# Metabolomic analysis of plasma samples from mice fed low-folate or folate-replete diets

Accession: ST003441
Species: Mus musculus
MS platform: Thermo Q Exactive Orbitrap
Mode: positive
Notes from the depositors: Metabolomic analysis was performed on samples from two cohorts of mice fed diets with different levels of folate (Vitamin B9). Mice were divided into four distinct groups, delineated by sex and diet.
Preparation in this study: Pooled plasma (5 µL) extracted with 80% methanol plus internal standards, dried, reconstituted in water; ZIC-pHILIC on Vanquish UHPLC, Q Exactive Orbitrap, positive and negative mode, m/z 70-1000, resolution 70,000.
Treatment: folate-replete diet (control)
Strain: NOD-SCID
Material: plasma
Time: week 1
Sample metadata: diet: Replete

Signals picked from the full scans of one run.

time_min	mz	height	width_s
10.52	250.051	9.3e5	22
10.52	787.663	3.4e5	35
10.52	235.081	3.1e5	26
10.52	968.474	2.7e5	8
10.54	744.724	4.8e5	9
10.54	759.081	4.3e5	39
10.54	262.150	2.0e5	8
10.56	744.632	6.0e5	6
10.56	83.085	1.9e5	9
10.58	800.576	1.9e5	7
10.58	812.671	1.6e5	8
10.60	309.165	5.8e5	13
10.60	854.092	4.4e5	27
10.60	652.258	2.2e5	9
10.62	284.121	7.4e5	12
10.64	263.013	1.2e6	12
10.66	249.045	9.0e5	13
10.68	190.993	6.6e5	8
10.68	267.020	4.9e5	11
10.68	295.150	4.4e5	8
10.68	271.027	2.7e5	8
10.70	232.140	6.2e5	13
10.70	759.414	5.1e5	19
10.70	781.762	4.2e5	12
10.70	142.026	4.1e5	9
10.74	800.613	4.7e5	13
10.76	262.103	1.1e6	9
10.84	735.574	4.2e5	11
10.86	776.677	9.1e5	9
10.86	714.816	5.3e5	15
10.88	176.962	8.7e5	17
10.88	358.876	4.5e5	9
10.90	776.649	6.8e5	13
10.90	336.894	6.2e5	12
10.90	416.860	5.0e5	9
10.90	438.842	3.6e5	7
10.90	380.857	3.4e5	25
10.91	256.928	3.8e5	12
10.91	278.909	2.5e5	10
10.93	755.552	8.7e5	20
10.95	822.309	9.1e5	16
10.99	319.222	9.1e5	23
10.99	776.540	6.1e5	9
11.01	763.591	2.5e5	7
11.05	822.072	6.9e5	12
11.05	735.907	4.7e5	8
11.07	755.714	5.3e5	8
11.07	731.971	4.0e5	10
11.09	798.755	8.6e5	10
11.09	822.037	5.1e5	11
11.09	732.554	3.9e5	19
11.11	822.159	8.6e5	12
11.11	776.597	5.5e5	12
11.13	800.614	3.8e5	25
11.13	756.121	3.8e5	7
11.17	776.650	1.1e6	20
11.17	735.695	7.6e5	9
11.17	847.044	5.2e5	19
11.17	776.242	3.5e5	8
11.19	847.311	2.7e5	7
11.21	798.725	7.5e5	29
11.21	142.948	3.9e5	62
11.21	291.155	3.7e5	7
11.23	309.165	1.0e6	11
11.23	736.276	5.9e5	7
11.23	755.633	5.7e5	12
11.23	963.845	5.4e5	9
11.23	295.150	4.4e5	12
11.23	772.583	4.0e5	18
11.26	773.630	5.0e5	9
11.30	755.688	7.6e5	19
11.30	704.577	7.2e5	41
11.32	205.118	5.8e5	9
11.32	733.784	3.7e5	13
11.32	735.773	3.5e5	8
11.34	716.986	8.4e5	26
11.34	175.144	7.0e5	18
11.34	772.584	6.4e5	12
11.34	790.620	5.8e5	96
11.34	904.589	5.0e5	49
11.34	931.748	3.6e5	11
11.36	798.782	7.3e5	8
11.36	291.130	4.1e5	8
11.36	165.088	3.3e5	73
11.38	822.304	7.8e5	9
11.40	776.565	7.0e5	14
11.40	734.224	3.6e5	5
11.42	785.650	6.0e5	16
11.42	815.631	3.9e5	7
11.42	87.511	2.8e5	105
11.44	755.661	8.6e5	16
11.44	798.697	7.2e5	9
11.46	755.740	7.7e5	15
11.48	112.087	4.2e5	111
11.50	221.149	6.2e5	15
11.50	847.104	5.8e5	11
11.50	798.926	2.8e5	11
11.52	873.514	8.4e5	8
11.52	776.512	7.1e5	11
11.52	822.127	5.9e5	6
11.52	755.579	5.5e5	12
11.54	164.128	4.9e5	17
11.56	242.642	3.0e5	9
11.58	449.077	1.2e6	12
11.58	430.098	1.1e6	12
11.58	431.102	6.5e5	12
11.58	157.176	2.7e5	15
11.60	800.615	2.7e5	5
11.64	277.103	6.5e5	11
11.66	241.031	3.1e5	35
11.68	776.562	5.3e5	5
11.68	873.634	3.6e5	8
11.68	786.657	3.0e5	58
11.68	147.113	2.4e5	9
11.68	392.055	2.3e5	6
11.68	308.091	2.0e5	21
11.70	822.217	7.3e5	11
11.70	627.533	4.0e5	120
11.70	130.050	2.4e5	14
11.76	716.832	3.5e5	8
11.76	157.163	3.5e5	20
11.78	87.399	5.2e5	64
11.78	157.176	3.3e5	9
11.78	155.107	1.7e5	9
11.80	262.139	5.9e5	22
11.80	800.614	3.2e5	50
11.83	194.988	2.3e5	7
11.85	763.594	3.7e5	70
11.85	905.593	2.4e5	8
11.87	776.651	5.2e5	12
11.87	673.229	4.3e5	84
11.87	138.055	3.7e5	59
11.87	157.176	3.1e5	28
11.89	157.118	1.8e5	12
11.89	838.628	1.8e5	9
11.91	90.066	1.7e5	11
11.97	201.984	5.7e5	12
11.99	290.087	3.1e5	67
11.99	864.571	2.5e5	8
11.99	309.165	2.0e5	12
12.05	129.102	2.8e5	17
12.05	166.098	2.3e5	86
12.05	157.117	1.8e5	14
12.05	136.022	1.5e5	19
12.07	147.113	6.6e5	15
12.07	798.783	4.5e5	20
12.07	158.167	4.1e5	53
12.07	157.177	3.7e5	24
12.07	433.331	2.5e5	496
12.07	815.692	2.5e5	14
12.07	754.599	2.3e5	8
12.07	212.105	1.9e5	13
12.09	307.083	7.4e5	11
12.09	635.140	4.9e5	9
12.09	641.147	2.9e5	9
12.09	141.147	2.5e5	52
12.11	310.087	5.6e5	11
12.11	250.051	4.2e5	44
12.11	772.582	2.8e5	18
12.13	798.698	3.7e5	12
12.17	213.094	1.6e5	13
12.19	175.144	4.3e5	10
12.19	420.318	2.5e5	497
12.19	735.908	2.1e5	13
12.19	128.953	2.0e5	20
12.19	752.345	2.0e5	18
12.21	756.549	2.4e5	11
12.21	121.966	1.7e5	59
12.23	130.050	2.3e5	48
12.25	811.664	5.4e5	113
12.25	847.043	3.2e5	11
12.25	164.921	3.1e5	16
12.25	90.065	2.0e5	24
12.27	847.164	2.3e5	12
12.29	142.939	6.0e5	15
12.29	799.667	1.8e5	13
12.29	731.602	1.7e5	7
12.31	235.913	2.0e5	61
12.31	168.069	2.0e5	50
12.31	370.097	1.6e5	5
12.33	735.571	4.3e5	35
12.33	212.085	3.2e5	80
12.33	220.916	2.0e5	6
12.35	176.961	4.5e5	12
12.35	262.888	3.9e5	13
12.35	772.581	2.5e5	15
12.37	137.983	3.6e5	11
12.37	133.028	2.9e5	6
12.37	836.542	2.6e5	13
12.37	838.557	2.4e5	12
12.37	233.915	2.3e5	72
12.37	888.577	2.0e5	9
12.37	838.628	2.0e5	21
12.39	864.576	3.2e5	16
12.39	308.090	2.4e5	27
12.39	213.094	2.3e5	47
12.41	776.790	2.0e5	8
12.41	788.669	1.9e5	21
12.41	270.156	1.6e5	16
12.43	813.682	1.1e6	85
12.43	210.061	7.3e5	8
12.43	193.034	3.0e5	7
12.43	194.085	2.3e5	69
12.43	215.094	1.9e5	10
12.43	90.064	1.7e5	67
12.44	744.631	3.5e5	8
12.46	214.099	3.2e5	87
12.48	256.030	5.2e5	14
12.48	297.056	3.2e5	12
12.50	274.041	1.8e5	9
12.52	177.102	2.1e5	28
12.52	202.180	1.8e5	75
12.52	103.955	1.4e5	54
12.54	187.126	3.7e5	545
12.54	157.177	1.9e5	26
12.54	407.030	1.8e5	6
12.56	236.998	4.9e5	15
12.58	402.226	2.2e5	11
12.60	155.079	3.9e5	18
12.60	163.108	1.2e5	7
12.62	344.185	4.4e5	15
12.62	838.626	2.1e5	7
12.62	400.244	1.6e5	74
12.64	70.065	4.6e5	21
12.64	104.071	3.2e5	111
12.64	212.087	2.8e5	24
12.64	279.159	2.6e5	500
12.64	152.047	2.5e5	48
12.66	815.632	1.9e5	35
12.68	177.061	2.1e5	20
12.68	165.113	1.9e5	76
12.68	772.583	1.7e5	15
12.68	189.113	1.5e5	12
12.70	158.154	1.8e5	56
12.70	755.740	1.7e5	12
12.70	803.232	1.5e5	11
12.72	165.088	2.9e5	39
12.72	155.107	2.1e5	77
12.72	212.106	2.0e5	20
12.72	109.101	1.3e5	38
12.74	248.170	2.6e5	99
12.74	788.670	1.5e5	35
12.76	313.176	1.3e5	15
12.78	735.722	3.8e5	11
12.78	125.090	1.1e5	12
12.80	126.103	1.6e5	33
12.80	135.107	1.3e5	13
12.80	171.138	1.3e5	26
12.80	241.031	1.0e5	34
12.82	800.614	2.0e5	15
12.84	168.138	1.4e5	44
12.86	110.071	1.5e5	34
12.86	188.139	1.5e5	13
12.86	144.102	1.5e5	16
12.86	790.476	1.4e5	10
12.86	172.116	1.3e5	32
12.88	228.196	3.0e5	110
12.88	803.289	2.2e5	17
12.88	372.216	2.1e5	12
12.88	236.073	1.2e5	26
12.90	302.182	1.4e5	14
12.92	131.090	9.9e4	11
12.95	780.550	2.6e5	37
12.95	193.134	1.4e5	28
12.97	815.692	1.9e5	34
12.97	405.199	1.4e5	28
12.99	150.027	1.6e5	322
12.99	111.055	9.2e4	21
13.01	107.070	1.0e5	37
13.01	162.076	9.9e4	24
13.01	135.143	8.2e4	27
13.04	144.927	1.2e5	28
13.04	149.060	8.8e4	58
13.06	853.305	1.2e5	13
13.06	312.178	1.0e5	16
13.06	391.960	9.8e4	23
13.06	144.066	9.4e4	34
13.08	142.948	1.6e5	43
13.08	135.107	1.4e5	13
13.08	164.930	1.4e5	31
13.08	873.671	1.1e5	12
13.08	186.124	9.5e4	16
13.08	800.614	8.1e4	19
13.10	250.051	4.7e5	35
13.10	212.087	1.8e5	13
13.10	205.086	1.1e5	35
13.10	370.354	8.4e4	19
13.10	219.174	8.1e4	34
13.12	128.954	4.9e5	35
13.12	383.217	3.3e5	381
13.12	74.068	1.7e5	335
13.12	123.055	1.2e5	71
13.12	74.060	9.5e4	33
13.12	208.154	9.4e4	22
13.12	133.086	8.4e4	24
13.14	220.925	1.7e5	31
13.14	157.084	1.5e5	34
13.14	772.581	1.3e5	6
13.14	136.076	8.3e4	23
13.16	853.497	1.5e5	5
13.16	791.048	1.1e5	7
13.16	156.138	9.8e4	34
13.22	838.632	1.1e5	8
13.24	396.915	1.0e5	24
13.26	135.096	1.5e5	54
13.36	325.160	9.2e4	17
13.40	308.091	2.2e5	16
13.40	311.095	7.8e4	8
13.44	209.075	1.2e5	16
13.44	976.888	1.0e5	8
13.46	231.069	1.3e5	11
13.46	363.046	8.5e4	13
13.48	246.181	2.5e5	16
13.48	251.135	7.9e4	14
13.50	434.334	9.4e4	51
13.50	289.053	9.2e4	28
13.52	358.200	5.0e5	30
13.52	130.080	2.6e5	23
13.52	293.218	1.6e5	24
13.54	130.082	3.7e5	16
13.54	132.090	2.7e5	20
13.54	130.093	1.7e5	23
13.54	375.138	8.7e4	7
13.58	148.110	5.0e5	22
13.58	273.068	1.0e5	28
13.58	483.275	9.1e4	16
13.60	101.107	2.8e5	17
13.60	147.105	2.1e5	20
13.60	918.194	1.2e5	13
13.60	435.146	7.7e4	20
13.62	147.107	4.6e5	20
13.62	147.118	3.2e5	22
13.62	90.095	2.5e5	22
13.62	147.065	2.4e5	20
13.62	177.109	2.3e5	22
13.62	112.076	1.6e5	23
13.62	413.164	1.5e5	20
13.62	192.080	1.4e5	29
13.62	147.103	1.4e5	16
13.62	477.270	1.2e5	14
13.64	331.165	1.7e5	22
13.66	154.124	2.0e5	19
13.66	192.131	1.0e5	60
13.66	420.331	8.6e4	25
13.68	359.164	4.4e5	24
13.68	315.187	3.5e5	23
13.68	147.160	2.4e5	18
13.68	130.125	2.1e5	19
13.68	337.169	2.0e5	25
13.68	102.091	1.2e5	22
13.68	315.200	9.3e4	13
13.70	147.120	3.2e5	14
13.70	136.100	1.9e5	19
13.70	985.014	1.5e5	7
13.70	527.252	1.5e5	22
13.70	147.123	1.4e5	17
13.70	359.204	8.5e4	11
13.72	131.083	2.3e5	22
13.72	199.091	1.0e5	29
13.72	80.049	9.7e4	64
13.72	781.811	8.0e4	13
13.74	207.051	1.7e5	31
13.74	226.086	1.0e5	33
13.74	734.568	9.7e4	16
13.76	210.109	1.7e5	37
13.76	135.097	1.1e5	8
13.76	363.046	1.0e5	19
13.76	84.044	9.7e4	47
13.76	353.147	8.3e4	13
13.78	185.069	2.0e5	25
13.78	311.035	8.6e4	30
13.80	402.164	1.1e5	33
13.82	128.071	1.1e5	260
13.82	130.048	8.9e4	13
13.84	231.069	1.5e5	20
13.84	836.608	1.0e5	11
13.86	975.279	2.8e5	26
13.88	803.230	2.9e5	16
13.88	832.582	1.2e5	13
13.90	853.305	2.6e5	8
13.90	803.642	2.2e5	13
13.92	853.370	2.8e5	12
13.92	853.682	2.3e5	20
13.92	212.106	9.1e4	16
13.92	121.966	8.6e4	11
13.92	164.930	8.5e4	8
13.92	142.948	7.7e4	19
13.94	975.207	2.8e5	10
13.94	803.172	1.9e5	22
13.94	975.566	1.7e5	31
13.96	910.128	2.8e5	25
13.96	910.527	2.6e5	7
13.96	853.244	2.6e5	25
13.96	975.136	2.4e5	11
13.96	974.992	1.9e5	8
13.96	980.990	1.5e5	11
13.96	910.660	1.5e5	14
13.96	97.991	1.0e5	69
13.98	910.596	1.8e5	7
13.98	152.047	1.0e5	31
